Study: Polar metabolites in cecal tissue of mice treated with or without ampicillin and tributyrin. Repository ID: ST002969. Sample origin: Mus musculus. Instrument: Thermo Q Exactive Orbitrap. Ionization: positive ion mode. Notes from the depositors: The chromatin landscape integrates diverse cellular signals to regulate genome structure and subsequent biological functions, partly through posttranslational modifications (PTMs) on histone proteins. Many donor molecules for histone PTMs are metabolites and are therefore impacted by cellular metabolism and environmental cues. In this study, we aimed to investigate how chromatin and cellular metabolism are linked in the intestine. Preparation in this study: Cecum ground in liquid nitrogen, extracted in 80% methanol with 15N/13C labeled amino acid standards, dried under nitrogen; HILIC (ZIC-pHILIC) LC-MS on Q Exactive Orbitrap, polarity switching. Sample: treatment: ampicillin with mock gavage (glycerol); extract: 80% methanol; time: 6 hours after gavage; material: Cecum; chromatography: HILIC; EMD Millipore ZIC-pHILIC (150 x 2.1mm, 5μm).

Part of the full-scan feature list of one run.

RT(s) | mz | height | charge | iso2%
330 | 700.126 | 1.3e5 | 1 | -
330 | 596.353 | 1.0e5 | - | -
330 | 699.226 | 1.0e5 | 1 | -
331 | 368.043 | 4.1e5 | 1 | -
331 | 250.093 | 3.2e5 | 1 | -
331 | 191.081 | 7.5e4 | - | -
331 | 385.070 | 7.2e4 | - | -
331 | 151.061 | 7.0e4 | - | -
331 | 114.037 | 7.0e4 | - | -
332 | 599.319 | 4.0e5 | - | -
332 | 593.333 | 1.5e5 | 1 | -
332 | 717.152 | 8.3e4 | 1 | -
333 | 271.060 | 2.2e5 | 1 | -
333 | 72.965 | 8.4e4 | - | -
333 | 117.054 | 7.3e4 | - | -
334 | 668.300 | 2.7e5 | 1 | 10
334 | 447.128 | 1.3e5 | 1 | -
334 | 614.330 | 1.3e5 | - | -
334 | 619.287 | 8.2e4 | 1 | -
335 | 407.239 | 3.4e5 | 1 | -
335 | 181.053 | 8.1e4 | - | -
335 | 166.086 | 7.6e4 | - | -
335 | 597.303 | 6.4e5 | 1 | -
335 | 580.296 | 2.3e5 | - | -
335 | 496.202 | 9.1e4 | 1 | -
337 | 158.081 | 8.6e4 | - | -
337 | 128.107 | 7.4e4 | - | -
337 | 524.298 | 6.1e5 | 1 | -
339 | 324.138 | 6.1e5 | 1 | -
339 | 207.138 | 1.2e5 | - | -
339 | 579.293 | 6.3e5 | - | -
339 | 510.218 | 9.1e4 | - | -
341 | 555.293 | 2.9e5 | - | -
341 | 573.303 | 2.5e5 | 1 | -
341 | 522.282 | 1.2e5 | 1 | -
341 | 865.408 | 7.3e4 | 1 | -
342 | 217.155 | 2.2e5 | - | -
342 | 174.113 | 1.3e5 | - | -
342 | 72.965 | 8.6e4 | - | -
342 | 212.103 | 7.4e4 | - | -
343 | 665.281 | 1.9e5 | 1 | -
343 | 526.192 | 1.8e5 | 1 | -
343 | 441.223 | 1.4e5 | 1 | -
344 | 362.254 | 3.0e5 | 1 | -
346 | 421.154 | 1.3e5 | 1 | -
346 | 202.144 | 1.1e5 | - | -
346 | 184.133 | 1.1e5 | - | -
346 | 480.278 | 6.1e5 | 1 | 5
348 | 204.087 | 1.4e5 | - | -
348 | 186.076 | 1.3e5 | - | -
348 | 352.049 | 9.0e4 | - | -
348 | 516.299 | 7.5e5 | 1 | -
348 | 498.288 | 5.3e5 | 1 | -
348 | 462.267 | 4.4e5 | 1 | 5
348 | 612.228 | 1.9e5 | 1 | -
348 | 584.355 | 8.1e4 | - | -
350 | 255.065 | 1.6e5 | 1 | -
350 | 628.405 | 8.0e4 | - | -
351 | 113.071 | 1.3e5 | - | -
352 | 767.457 | 4.1e5 | 1 | 15
352 | 538.285 | 2.3e5 | 1 | -
352 | 583.352 | 2.3e5 | - | -
352 | 581.337 | 2.1e5 | 1 | -
353 | 72.966 | 8.2e4 | - | -
355 | 275.142 | 5.6e5 | 1 | 4
355 | 162.058 | 1.2e5 | - | -
357 | 122.027 | 4.0e5 | - | -
357 | 218.085 | 3.2e5 | 1 | -
357 | 174.149 | 2.6e5 | 1 | -
357 | 97.065 | 1.8e5 | - | -
357 | 237.123 | 1.5e5 | - | -
357 | 279.150 | 1.4e5 | 1 | -
357 | 145.097 | 1.3e5 | - | -
357 | 256.166 | 1.1e5 | - | -
357 | 126.034 | 9.7e4 | - | -
357 | 209.154 | 9.5e4 | - | -
357 | 127.039 | 8.4e4 | - | -
357 | 639.192 | 1.5e5 | - | -
357 | 526.288 | 1.3e5 | 1 | -
357 | 731.252 | 1.0e5 | 1 | -
357 | 804.551 | 7.6e4 | - | -
359 | 206.048 | 7.0e4 | - | -
361 | 555.322 | 4.5e5 | 1 | 7
361 | 761.447 | 1.2e5 | 1 | -
361 | 580.342 | 1.1e5 | - | -
363 | 210.135 | 1.8e5 | - | -
363 | 567.404 | 3.0e5 | 1 | -
363 | 731.473 | 7.7e4 | 1 | -
364 | 352.152 | 1.1e5 | - | -
364 | 256.263 | 8.8e4 | - | -
364 | 367.012 | 8.7e4 | - | -
364 | 176.092 | 8.0e4 | - | -
365 | 725.426 | 1.3e5 | - | -
366 | 260.186 | 4.6e5 | 1 | -
366 | 132.102 | 3.2e5 | - | -
366 | 174.022 | 1.6e5 | - | -
367 | 600.373 | 2.2e5 | 1 | -
367 | 743.436 | 2.0e5 | 1 | -
368 | 176.128 | 1.6e5 | - | -
368 | 314.181 | 1.0e5 | - | -
368 | 481.400 | 2.4e5 | 1 | 10
370 | 72.966 | 1.7e5 | - | -
370 | 158.098 | 1.5e5 | - | -
370 | 249.090 | 1.3e5 | - | -
370 | 300.121 | 1.1e5 | - | -
370 | 193.123 | 8.4e4 | - | -
370 | 236.113 | 7.5e4 | - | -
370 | 278.223 | 7.4e4 | - | -
372 | 253.118 | 8.1e4 | - | -
372 | 602.383 | 7.2e4 | 1 | -
374 | 295.165 | 1.0e5 | - | -
374 | 252.109 | 8.8e4 | - | -
374 | 555.309 | 8.8e4 | - | -
376 | 393.223 | 1.5e5 | 1 | -
376 | 210.087 | 1.0e5 | - | -
378 | 553.294 | 2.4e5 | 1 | -
378 | 819.450 | 7.1e4 | 1 | -
380 | 456.332 | 6.7e5 | 1 | 5
381 | 417.118 | 1.3e5 | - | -
381 | 556.342 | 7.9e5 | - | -
381 | 574.352 | 4.8e5 | 1 | -
381 | 586.358 | 9.7e4 | 1 | -
381 | 444.296 | 8.2e4 | - | -
381 | 560.234 | 7.8e4 | 1 | -
381 | 609.181 | 7.3e4 | 1 | -
383 | 203.139 | 3.6e5 | - | -
383 | 243.134 | 2.7e5 | 1 | -
383 | 263.139 | 2.3e5 | - | -
383 | 264.269 | 1.8e5 | - | -
383 | 266.284 | 1.7e5 | - | -
383 | 279.134 | 1.2e5 | - | -
383 | 124.076 | 9.6e4 | - | -
383 | 150.058 | 9.2e4 | - | -
383 | 155.081 | 7.0e4 | - | -
383 | 623.282 | 2.5e5 | 1 | 9
383 | 462.267 | 1.3e5 | - | -
385 | 192.069 | 7.4e5 | 1 | 5
385 | 176.038 | 2.4e5 | - | -
385 | 174.058 | 1.1e5 | - | -
385 | 572.337 | 4.5e5 | - | -
385 | 557.345 | 2.6e5 | - | -
387 | 217.064 | 9.6e4 | - | -
387 | 554.326 | 7.4e5 | - | -
387 | 659.404 | 1.9e5 | 1 | -
387 | 445.113 | 1.2e5 | 1 | -
387 | 464.284 | 7.6e4 | 1 | -
389 | 276.196 | 3.1e5 | - | -
389 | 186.113 | 7.3e4 | - | -
389 | 597.287 | 1.7e5 | 1 | 10
389 | 570.322 | 8.7e4 | - | -
389 | 562.251 | 8.6e4 | - | -
391 | 137.046 | 4.1e5 | 1 | -
391 | 238.253 | 3.8e5 | - | -
391 | 99.055 | 2.6e5 | - | -
391 | 111.055 | 1.5e5 | - | -
391 | 162.112 | 7.1e4 | - | -
391 | 573.342 | 1.4e5 | - | -
391 | 552.310 | 1.3e5 | 1 | -
392 | 81.045 | 9.1e4 | - | -
392 | 72.967 | 8.7e4 | - | -
392 | 189.069 | 8.4e4 | - | -
393 | 519.113 | 5.6e5 | 1 | 5
393 | 548.300 | 2.1e5 | 1 | -
393 | 591.318 | 8.6e4 | 1 | -
394 | 239.256 | 7.7e4 | - | -
395 | 544.197 | 7.9e4 | - | -
397 | 532.294 | 3.0e5 | 1 | -
398 | 306.148 | 1.7e5 | - | -
398 | 610.213 | 1.2e5 | 1 | -
398 | 620.364 | 8.0e4 | 1 | -
400 | 152.071 | 2.1e5 | - | -
400 | 239.102 | 1.8e5 | - | -
400 | 206.081 | 9.9e4 | - | -
400 | 424.365 | 9.5e4 | - | -
400 | 330.202 | 8.5e4 | - | -
400 | 286.103 | 8.3e4 | - | -
400 | 114.055 | 7.0e4 | - | -
400 | 547.324 | 2.7e5 | - | -
400 | 581.383 | 1.2e5 | 1 | -
400 | 618.408 | 9.3e4 | - | -
400 | 533.129 | 8.6e4 | 1 | -
402 | 233.150 | 1.8e5 | - | -
402 | 111.044 | 1.7e5 | - | -
402 | 304.212 | 1.6e5 | - | -
402 | 142.086 | 1.0e5 | - | -
402 | 154.061 | 8.5e4 | - | -
402 | 129.066 | 7.2e4 | - | -
402 | 442.376 | 2.7e5 | - | -
402 | 496.273 | 8.2e4 | - | -
404 | 423.362 | 2.8e5 | - | -
404 | 229.118 | 2.1e5 | 1 | -
404 | 230.158 | 1.2e5 | - | -
404 | 599.394 | 4.0e5 | 1 | -
404 | 617.405 | 2.2e5 | - | -
406 | 72.967 | 1.0e5 | - | -
406 | 85.028 | 7.5e4 | - | -
406 | 441.373 | 7.7e5 | - | -
406 | 635.415 | 2.1e5 | 1 | 11
406 | 781.473 | 1.6e5 | 1 | -
406 | 652.442 | 7.8e4 | 1 | -
